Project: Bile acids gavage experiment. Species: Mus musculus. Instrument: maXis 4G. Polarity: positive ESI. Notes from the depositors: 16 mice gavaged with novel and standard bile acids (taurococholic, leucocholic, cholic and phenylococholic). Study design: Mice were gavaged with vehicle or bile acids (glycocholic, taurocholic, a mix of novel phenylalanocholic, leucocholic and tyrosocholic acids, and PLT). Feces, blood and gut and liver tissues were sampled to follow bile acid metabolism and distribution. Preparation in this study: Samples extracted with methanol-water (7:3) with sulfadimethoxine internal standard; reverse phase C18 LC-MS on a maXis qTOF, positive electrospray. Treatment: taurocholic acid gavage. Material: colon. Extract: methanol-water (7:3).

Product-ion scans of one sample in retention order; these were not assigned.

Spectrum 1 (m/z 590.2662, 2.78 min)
BEGIN PEAKS
add_peak(110.0744, 19)
add_peak(116.0753, 69)
add_peak(173.0937, 100)
add_peak(187.1069, 18)
add_peak(228.1389, 17)
add_peak(239.1110, 24)
add_peak(258.1113, 20)
add_peak(260.1235, 26)
add_peak(270.1100, 19)
add_peak(272.1705, 33)
add_peak(288.1183, 23)
add_peak(296.1195, 32)
add_peak(314.1317, 17)
add_peak(329.1428, 16)
add_peak(363.1786, 19)
add_peak(381.1879, 22)
add_peak(398.2011, 23)
add_peak(416.2088, 32)
add_peak(468.2045, 18)
add_peak(486.2204, 27)
add_peak(588.2889, 21)
add_peak(588.3422, 19)
END PEAKS

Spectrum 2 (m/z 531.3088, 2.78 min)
BEGIN PEAKS
add_peak(110.0759, 30)
add_peak(116.0754, 21)
add_peak(126.0941, 23)
add_peak(129.1073, 39)
add_peak(130.0906, 21)
add_peak(136.0793, 24)
add_peak(141.0985, 26)
add_peak(147.0785, 68)
add_peak(173.0919, 19)
add_peak(173.1290, 32)
add_peak(183.1148, 38)
add_peak(185.0913, 24)
add_peak(187.1103, 19)
add_peak(187.1446, 23)
add_peak(189.0848, 21)
add_peak(201.0873, 37)
add_peak(201.1250, 62)
add_peak(215.1422, 41)
add_peak(217.0822, 28)
add_peak(218.1141, 100)
add_peak(244.1297, 23)
add_peak(296.1944, 39)
END PEAKS

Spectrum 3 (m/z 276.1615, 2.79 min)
BEGIN PEAKS
add_peak(84.0855, 31)
add_peak(85.0896, 7)
add_peak(104.0650, 5)
add_peak(110.0761, 15)
add_peak(112.0944, 5)
add_peak(120.0855, 100)
add_peak(129.1065, 62)
add_peak(130.0906, 45)
add_peak(136.0796, 11)
add_peak(147.1135, 35)
add_peak(156.0811, 14)
add_peak(158.0624, 6)
add_peak(158.0961, 12)
add_peak(159.0963, 8)
add_peak(176.1059, 41)
add_peak(177.1087, 6)
add_peak(183.1189, 7)
add_peak(186.0955, 8)
add_peak(215.1402, 7)
add_peak(221.1281, 13)
add_peak(248.1610, 23)
add_peak(276.1594, 5)
END PEAKS

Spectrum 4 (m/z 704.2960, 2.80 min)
BEGIN PEAKS
add_peak(110.0749, 76)
add_peak(199.0749, 9)
add_peak(209.1044, 13)
add_peak(215.1446, 8)
add_peak(217.0814, 13)
add_peak(242.1144, 7)
add_peak(257.1353, 8)
add_peak(270.1058, 18)
add_peak(280.1326, 7)
add_peak(285.1339, 17)
add_peak(288.1151, 15)
add_peak(397.1786, 21)
add_peak(400.1631, 8)
add_peak(417.1852, 47)
add_peak(418.1855, 8)
add_peak(425.1764, 100)
add_peak(426.1796, 21)
add_peak(572.2448, 26)
add_peak(575.2628, 8)
add_peak(687.2758, 14)
add_peak(702.3513, 7)
add_peak(704.3005, 92)
END PEAKS

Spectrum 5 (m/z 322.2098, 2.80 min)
BEGIN PEAKS
add_peak(84.0864, 2)
add_peak(86.1013, 3)
add_peak(110.0810, 2)
add_peak(150.1169, 7)
add_peak(151.1252, 100)
add_peak(152.1252, 11)
add_peak(163.1230, 3)
add_peak(164.1348, 3)
add_peak(177.1407, 4)
add_peak(178.1407, 2)
add_peak(217.1708, 2)
add_peak(219.1863, 6)
add_peak(234.1971, 8)
add_peak(235.1807, 38)
add_peak(236.1840, 8)
add_peak(236.2117, 6)
add_peak(276.2084, 9)
add_peak(278.2230, 33)
add_peak(279.2270, 5)
add_peak(280.1999, 14)
add_peak(281.2036, 4)
add_peak(322.2112, 31)
END PEAKS

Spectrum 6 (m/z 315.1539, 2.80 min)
BEGIN PEAKS
add_peak(84.0855, 25)
add_peak(85.0872, 5)
add_peak(93.0539, 6)
add_peak(110.0763, 21)
add_peak(117.0713, 5)
add_peak(119.0518, 5)
add_peak(120.0862, 6)
add_peak(121.0906, 5)
add_peak(129.1033, 17)
add_peak(134.0995, 100)
add_peak(135.1044, 25)
add_peak(136.0758, 5)
add_peak(141.0689, 6)
add_peak(147.1193, 6)
add_peak(152.0756, 7)
add_peak(154.1248, 6)
add_peak(156.0764, 6)
add_peak(175.0944, 9)
add_peak(183.0925, 6)
add_peak(185.1702, 5)
add_peak(200.1316, 6)
add_peak(229.1188, 6)
END PEAKS

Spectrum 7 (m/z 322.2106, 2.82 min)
BEGIN PEAKS
add_peak(84.0845, 3)
add_peak(86.1007, 5)
add_peak(109.0813, 6)
add_peak(110.0759, 6)
add_peak(120.0856, 4)
add_peak(149.1090, 5)
add_peak(150.1174, 10)
add_peak(151.1254, 100)
add_peak(152.1281, 14)
add_peak(164.1316, 5)
add_peak(177.1423, 3)
add_peak(217.1675, 3)
add_peak(219.1883, 4)
add_peak(234.1962, 7)
add_peak(235.1806, 39)
add_peak(236.1840, 6)
add_peak(236.2082, 4)
add_peak(276.2065, 8)
add_peak(278.2220, 35)
add_peak(279.2238, 5)
add_peak(280.2007, 23)
add_peak(322.2153, 23)
END PEAKS

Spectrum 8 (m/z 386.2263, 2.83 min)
BEGIN PEAKS
add_peak(86.1015, 21)
add_peak(91.0597, 16)
add_peak(110.0750, 100)
add_peak(116.0742, 7)
add_peak(129.1050, 21)
add_peak(130.0886, 11)
add_peak(134.0998, 11)
add_peak(136.0811, 10)
add_peak(143.1203, 10)
add_peak(147.1156, 8)
add_peak(156.0781, 26)
add_peak(162.0565, 30)
add_peak(173.0954, 10)
add_peak(187.1079, 7)
add_peak(196.0776, 8)
add_peak(206.1208, 8)
add_peak(208.0628, 8)
add_peak(215.1322, 12)
add_peak(244.1669, 10)
add_peak(340.2227, 33)
add_peak(341.2204, 10)
add_peak(386.2262, 27)
END PEAKS

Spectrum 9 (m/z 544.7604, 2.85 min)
BEGIN PEAKS
add_peak(129.1066, 34)
add_peak(157.1375, 21)
add_peak(159.0805, 38)
add_peak(162.0577, 32)
add_peak(175.1217, 18)
add_peak(185.1304, 30)
add_peak(187.0775, 23)
add_peak(197.1292, 30)
add_peak(201.0901, 20)
add_peak(201.1237, 27)
add_peak(208.0596, 100)
add_peak(211.1398, 22)
add_peak(217.1184, 24)
add_peak(244.1267, 32)
add_peak(247.1454, 25)
add_peak(258.1060, 19)
add_peak(286.1387, 20)
add_peak(338.1700, 24)
add_peak(347.2052, 39)
add_peak(371.1890, 27)
add_peak(415.1542, 27)
add_peak(442.2664, 19)
END PEAKS

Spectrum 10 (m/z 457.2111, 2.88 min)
BEGIN PEAKS
add_peak(86.1031, 34)
add_peak(129.1050, 35)
add_peak(136.0794, 100)
add_peak(162.0577, 20)
add_peak(173.0929, 21)
add_peak(175.0728, 20)
add_peak(175.1242, 21)
add_peak(183.1524, 23)
add_peak(185.0937, 19)
add_peak(185.1659, 38)
add_peak(187.1089, 20)
add_peak(187.1412, 25)
add_peak(208.0640, 21)
add_peak(213.1275, 20)
add_peak(213.1580, 20)
add_peak(215.1396, 74)
add_peak(220.1034, 25)
add_peak(229.1521, 35)
add_peak(230.0826, 23)
add_peak(243.1313, 21)
add_peak(247.1271, 29)
add_peak(441.2342, 20)
END PEAKS

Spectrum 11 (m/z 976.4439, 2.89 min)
BEGIN PEAKS
add_peak(201.1297, 1)
add_peak(255.1411, 1)
add_peak(272.1726, 2)
add_peak(276.1404, 1)
add_peak(331.1278, 1)
add_peak(343.2067, 7)
add_peak(345.2221, 1)
add_peak(443.1750, 1)
add_peak(445.1881, 2)
add_peak(458.2301, 3)
add_peak(459.2392, 1)
add_peak(460.2066, 1)
add_peak(531.2078, 1)
add_peak(532.2258, 7)
add_peak(533.2201, 3)
add_peak(607.3169, 1)
add_peak(661.3381, 1)
add_peak(774.3228, 1)
add_peak(973.5422, 1)
add_peak(974.4086, 1)
add_peak(974.5324, 1)
add_peak(976.4504, 100)
END PEAKS

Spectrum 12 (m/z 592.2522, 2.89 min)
BEGIN PEAKS
add_peak(120.0844, 68)
add_peak(121.0886, 6)
add_peak(129.0681, 6)
add_peak(177.1022, 9)
add_peak(191.1187, 9)
add_peak(205.0992, 10)
add_peak(219.1136, 21)
add_peak(231.1143, 9)
add_peak(272.1709, 13)
add_peak(276.1339, 100)
add_peak(277.1387, 15)
add_peak(319.1755, 20)
add_peak(343.2069, 19)
add_peak(347.1716, 40)
add_peak(348.1721, 8)
add_peak(424.6966, 17)
add_peak(425.1987, 7)
add_peak(458.2319, 17)
add_peak(459.2340, 6)
add_peak(488.7281, 45)
add_peak(489.2307, 20)
add_peak(573.2595, 13)
END PEAKS

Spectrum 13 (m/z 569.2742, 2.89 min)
BEGIN PEAKS
add_peak(104.0568, 26)
add_peak(136.0793, 31)
add_peak(160.0785, 42)
add_peak(205.1000, 100)
add_peak(206.1036, 16)
add_peak(213.1232, 33)
add_peak(214.1271, 17)
add_peak(215.0838, 27)
add_peak(215.1407, 100)
add_peak(229.1281, 26)
add_peak(231.1044, 18)
add_peak(233.0960, 40)
add_peak(244.1642, 18)
add_peak(257.1268, 43)
add_peak(262.1184, 19)
add_peak(285.1536, 20)
add_peak(328.1970, 37)
add_peak(344.1223, 15)
add_peak(356.1947, 55)
add_peak(367.1965, 21)
add_peak(489.2679, 55)
add_peak(490.2586, 28)
END PEAKS

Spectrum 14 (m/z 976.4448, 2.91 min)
BEGIN PEAKS
add_peak(120.0877, 3)
add_peak(138.0227, 4)
add_peak(144.0680, 4)
add_peak(147.1186, 3)
add_peak(204.0835, 4)
add_peak(205.0819, 4)
add_peak(265.0774, 5)
add_peak(272.1689, 4)
add_peak(295.1697, 3)
add_peak(343.2125, 5)
add_peak(357.1677, 4)
add_peak(377.1845, 5)
add_peak(434.1891, 3)
add_peak(458.2370, 5)
add_peak(474.2673, 3)
add_peak(527.1818, 3)
add_peak(532.2231, 8)
add_peak(572.2474, 3)
add_peak(648.3188, 4)
add_peak(887.3845, 4)
add_peak(974.4594, 3)
add_peak(976.4470, 100)
END PEAKS

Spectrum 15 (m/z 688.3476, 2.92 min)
BEGIN PEAKS
add_peak(102.0587, 16)
add_peak(136.0784, 9)
add_peak(147.1157, 14)
add_peak(169.1010, 9)
add_peak(201.1219, 9)
add_peak(213.1238, 7)
add_peak(215.1365, 13)
add_peak(217.0836, 8)
add_peak(218.1500, 36)
add_peak(229.0807, 53)
add_peak(240.1323, 8)
add_peak(245.0755, 63)
add_peak(330.1274, 13)
add_peak(331.2338, 20)
add_peak(342.1242, 8)
add_peak(358.1230, 87)
add_peak(359.1252, 14)
add_peak(443.2083, 9)
add_peak(460.2693, 11)
add_peak(471.2069, 32)
add_peak(472.2042, 10)
add_peak(688.3478, 100)
END PEAKS

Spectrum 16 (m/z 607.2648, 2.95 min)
BEGIN PEAKS
add_peak(126.0928, 16)
add_peak(129.1075, 24)
add_peak(136.0785, 64)
add_peak(157.0999, 15)
add_peak(183.1476, 15)
add_peak(185.0966, 12)
add_peak(187.1127, 24)
add_peak(211.1459, 46)
add_peak(213.1263, 19)
add_peak(226.1215, 19)
add_peak(229.1568, 11)
add_peak(231.1068, 15)
add_peak(240.0990, 12)
add_peak(292.1298, 28)
add_peak(298.1756, 14)
add_peak(316.1833, 100)
add_peak(317.1825, 14)
add_peak(348.1199, 25)
add_peak(366.1336, 16)
add_peak(588.2744, 12)
add_peak(605.2518, 12)
add_peak(605.3127, 13)
END PEAKS

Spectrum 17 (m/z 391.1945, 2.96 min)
BEGIN PEAKS
add_peak(86.1016, 34)
add_peak(104.0553, 46)
add_peak(110.0742, 100)
add_peak(113.0745, 50)
add_peak(116.0759, 30)
add_peak(120.0846, 64)
add_peak(129.1072, 61)
add_peak(130.0891, 30)
add_peak(136.0771, 66)
add_peak(147.1153, 57)
add_peak(155.0925, 30)
add_peak(186.0867, 53)
add_peak(189.0710, 30)
add_peak(244.1293, 38)
add_peak(246.1306, 32)
add_peak(249.0987, 45)
add_peak(258.1429, 46)
add_peak(266.1243, 80)
add_peak(285.1557, 38)
add_peak(305.1351, 30)
add_peak(323.1445, 58)
add_peak(332.1905, 33)
END PEAKS

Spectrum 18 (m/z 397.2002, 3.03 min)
BEGIN PEAKS
add_peak(86.1019, 35)
add_peak(102.0596, 17)
add_peak(110.0749, 41)
add_peak(120.0853, 100)
add_peak(128.0748, 17)
add_peak(129.1038, 64)
add_peak(130.0906, 29)
add_peak(136.0787, 38)
add_peak(143.1179, 26)
add_peak(147.1143, 39)
add_peak(169.0964, 15)
add_peak(173.1321, 20)
add_peak(187.1105, 25)
add_peak(187.1454, 88)
add_peak(226.1556, 15)
add_peak(244.1635, 63)
add_peak(245.1689, 15)
add_peak(260.2012, 14)
add_peak(317.1536, 13)
add_peak(334.1753, 16)
add_peak(352.1841, 99)
add_peak(353.1855, 29)
END PEAKS

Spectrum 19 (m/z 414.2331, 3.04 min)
BEGIN PEAKS
add_peak(84.0503, 28)
add_peak(86.0998, 29)
add_peak(102.0603, 41)
add_peak(110.0763, 30)
add_peak(116.0735, 33)
add_peak(120.0845, 23)
add_peak(129.1044, 90)
add_peak(130.0884, 79)
add_peak(136.0779, 24)
add_peak(143.1210, 27)
add_peak(147.1150, 60)
add_peak(173.0929, 33)
add_peak(175.1199, 28)
add_peak(187.1442, 28)
add_peak(200.1402, 62)
add_peak(201.1208, 41)
add_peak(228.1357, 37)
add_peak(244.1685, 28)
add_peak(246.1832, 30)
add_peak(292.2007, 32)
add_peak(328.1921, 100)
add_peak(328.6955, 36)
END PEAKS

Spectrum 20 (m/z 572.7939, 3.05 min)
BEGIN PEAKS
add_peak(156.0784, 21)
add_peak(159.0750, 20)
add_peak(173.1308, 45)
add_peak(182.0849, 18)
add_peak(183.1165, 53)
add_peak(187.1442, 55)
add_peak(199.1105, 25)
add_peak(201.1239, 100)
add_peak(213.1559, 19)
add_peak(215.1379, 58)
add_peak(229.1528, 30)
add_peak(244.1338, 29)
add_peak(246.1578, 21)
add_peak(285.1555, 18)
add_peak(296.1959, 78)
add_peak(314.2011, 22)
add_peak(316.1880, 18)
add_peak(330.1225, 23)
add_peak(345.1427, 35)
add_peak(348.1312, 23)
add_peak(415.2601, 47)
add_peak(416.1981, 18)
END PEAKS

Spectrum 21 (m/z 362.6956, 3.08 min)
BEGIN PEAKS
add_peak(86.1007, 10)
add_peak(110.0765, 8)
add_peak(120.0842, 100)
add_peak(121.0860, 8)
add_peak(129.1046, 31)
add_peak(130.0886, 20)
add_peak(136.0794, 11)
add_peak(147.1138, 42)
add_peak(175.1188, 9)
add_peak(176.1106, 25)
add_peak(183.1134, 7)
add_peak(187.1452, 43)
add_peak(197.1303, 10)
add_peak(201.1236, 10)
add_peak(215.1388, 10)
add_peak(216.1236, 11)
add_peak(221.1310, 10)
add_peak(227.1015, 7)
add_peak(229.1205, 14)
add_peak(248.1635, 23)
add_peak(263.1409, 19)
add_peak(348.1232, 8)
END PEAKS

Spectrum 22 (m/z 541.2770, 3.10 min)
BEGIN PEAKS
add_peak(86.1026, 7)
add_peak(120.0858, 10)
add_peak(136.0779, 7)
add_peak(147.1170, 7)
add_peak(156.0789, 7)
add_peak(175.1189, 6)
add_peak(185.0938, 6)
add_peak(187.1068, 6)
add_peak(187.1450, 100)
add_peak(188.1489, 14)
add_peak(201.1229, 13)
add_peak(211.1433, 7)
add_peak(215.1389, 31)
add_peak(216.1386, 5)
add_peak(227.0995, 11)
add_peak(251.1068, 7)
add_peak(257.1580, 7)
add_peak(258.1438, 7)
add_peak(275.1694, 11)
add_peak(278.1122, 9)
add_peak(359.1923, 6)
add_peak(541.2805, 6)
END PEAKS

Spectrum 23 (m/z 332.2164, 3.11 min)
BEGIN PEAKS
add_peak(84.0490, 12)
add_peak(86.1028, 21)
add_peak(91.0622, 10)
add_peak(93.0501, 8)
add_peak(95.0653, 9)
add_peak(110.0745, 100)
add_peak(118.0682, 9)
add_peak(120.0843, 37)
add_peak(121.0839, 9)
add_peak(130.0534, 9)
add_peak(136.0774, 27)
add_peak(137.0762, 9)
add_peak(144.0529, 10)
add_peak(146.0623, 26)
add_peak(156.0797, 13)
add_peak(164.1207, 54)
add_peak(186.0922, 9)
add_peak(188.0702, 22)
add_peak(192.1152, 10)
add_peak(209.1397, 36)
add_peak(237.1319, 26)
add_peak(289.2045, 9)
END PEAKS

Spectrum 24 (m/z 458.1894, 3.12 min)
BEGIN PEAKS
add_peak(86.1004, 9)
add_peak(106.0548, 11)
add_peak(110.0761, 32)
add_peak(129.1038, 9)
add_peak(130.0674, 28)
add_peak(136.0781, 100)
add_peak(137.0809, 7)
add_peak(159.0933, 27)
add_peak(173.1306, 9)
add_peak(193.0995, 17)
add_peak(201.1249, 11)
add_peak(229.1534, 11)
add_peak(239.1131, 7)
add_peak(249.0972, 13)
add_peak(267.1087, 44)
add_peak(269.1156, 8)
add_peak(275.1225, 7)
add_peak(324.1418, 8)
add_peak(376.1725, 11)
add_peak(404.1640, 25)
add_peak(405.1702, 7)
add_peak(458.1946, 7)
END PEAKS

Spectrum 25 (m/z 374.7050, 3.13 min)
BEGIN PEAKS
add_peak(84.0869, 25)
add_peak(86.1028, 77)
add_peak(120.0855, 32)
add_peak(129.1067, 76)
add_peak(130.0883, 30)
add_peak(136.0798, 52)
add_peak(143.1207, 65)
add_peak(147.1138, 50)
add_peak(159.0918, 22)
add_peak(169.1322, 21)
add_peak(171.1128, 26)
add_peak(175.1211, 22)
add_peak(183.1509, 92)
add_peak(201.1218, 37)
add_peak(211.1443, 52)
add_peak(244.1642, 100)
add_peak(253.0843, 30)
add_peak(263.1389, 23)
add_peak(295.0935, 50)
add_peak(297.1116, 45)
add_peak(313.1066, 22)
add_peak(330.1306, 25)
END PEAKS

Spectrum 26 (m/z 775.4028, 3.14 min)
BEGIN PEAKS
add_peak(240.1326, 15)
add_peak(241.0824, 7)
add_peak(316.1145, 7)
add_peak(342.1291, 35)
add_peak(343.1317, 10)
add_peak(360.1395, 30)
add_peak(361.1447, 6)
add_peak(387.1521, 7)
add_peak(408.2223, 6)
add_peak(413.1628, 100)
add_peak(414.1652, 14)
add_peak(431.1743, 72)
add_peak(432.1792, 19)
add_peak(472.2743, 9)
add_peak(559.8061, 6)
add_peak(599.2603, 11)
add_peak(652.2869, 6)
add_peak(670.3044, 23)
add_peak(671.3104, 7)
add_peak(772.4453, 7)
add_peak(773.3922, 11)
add_peak(773.4493, 12)
END PEAKS

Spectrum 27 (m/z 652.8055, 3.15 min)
BEGIN PEAKS
add_peak(86.1013, 14)
add_peak(129.1053, 100)
add_peak(147.1163, 30)
add_peak(185.1292, 10)
add_peak(226.1200, 49)
add_peak(227.0650, 10)
add_peak(231.0955, 9)
add_peak(244.1297, 52)
add_peak(244.1653, 10)
add_peak(245.1357, 9)
add_peak(258.1451, 13)
add_peak(276.1544, 23)
add_peak(301.1098, 9)
add_peak(355.1613, 14)
add_peak(373.1693, 15)
add_peak(389.2362, 10)
add_peak(430.1426, 17)
add_peak(495.2969, 15)
add_peak(518.2805, 9)
add_peak(544.2059, 14)
add_peak(650.3847, 13)
add_peak(652.8049, 88)
END PEAKS

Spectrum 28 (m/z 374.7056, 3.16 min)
BEGIN PEAKS
add_peak(84.0835, 6)
add_peak(86.1014, 6)
add_peak(110.0728, 11)
add_peak(120.0820, 7)
add_peak(129.1047, 9)
add_peak(136.0778, 12)
add_peak(143.1180, 7)
add_peak(172.0883, 7)
add_peak(183.1486, 10)
add_peak(196.1424, 10)
add_peak(197.1298, 7)
add_peak(200.1306, 10)
add_peak(211.1382, 8)
add_peak(214.0459, 11)
add_peak(214.1574, 9)
add_peak(243.0869, 100)
add_peak(244.0914, 10)
add_peak(244.1657, 12)
add_peak(279.1336, 10)
add_peak(295.0962, 8)
add_peak(323.1911, 6)
add_peak(359.1371, 7)
END PEAKS

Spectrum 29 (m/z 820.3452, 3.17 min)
BEGIN PEAKS
add_peak(120.0829, 29)
add_peak(276.1359, 41)
add_peak(302.0991, 19)
add_peak(302.1445, 19)
add_peak(359.1194, 48)
add_peak(402.1679, 23)
add_peak(430.1571, 24)
add_peak(448.1814, 37)
add_peak(501.2188, 20)
add_peak(519.2236, 29)
add_peak(520.2265, 18)
add_peak(558.2175, 20)
add_peak(604.3457, 62)
add_peak(605.3494, 25)
add_peak(616.2338, 22)
add_peak(634.2452, 44)
add_peak(677.2869, 35)
add_peak(687.2726, 26)
add_peak(705.2841, 100)
add_peak(706.2838, 23)
add_peak(818.4451, 88)
add_peak(820.3459, 100)
END PEAKS

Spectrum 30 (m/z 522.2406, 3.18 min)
BEGIN PEAKS
add_peak(86.1010, 27)
add_peak(120.0849, 47)
add_peak(130.0549, 32)
add_peak(136.0796, 52)
add_peak(147.0780, 58)
add_peak(148.0647, 26)
add_peak(169.0969, 26)
add_peak(186.0870, 26)
add_peak(187.0715, 70)
add_peak(192.0669, 29)
add_peak(198.0883, 23)
add_peak(201.1227, 29)
add_peak(204.0987, 100)
add_peak(205.0979, 34)
add_peak(215.1432, 29)
add_peak(229.1175, 25)
add_peak(231.1012, 32)
add_peak(266.1277, 27)
add_peak(277.1172, 30)
add_peak(288.2043, 24)
add_peak(293.1142, 41)
add_peak(294.2171, 47)
END PEAKS
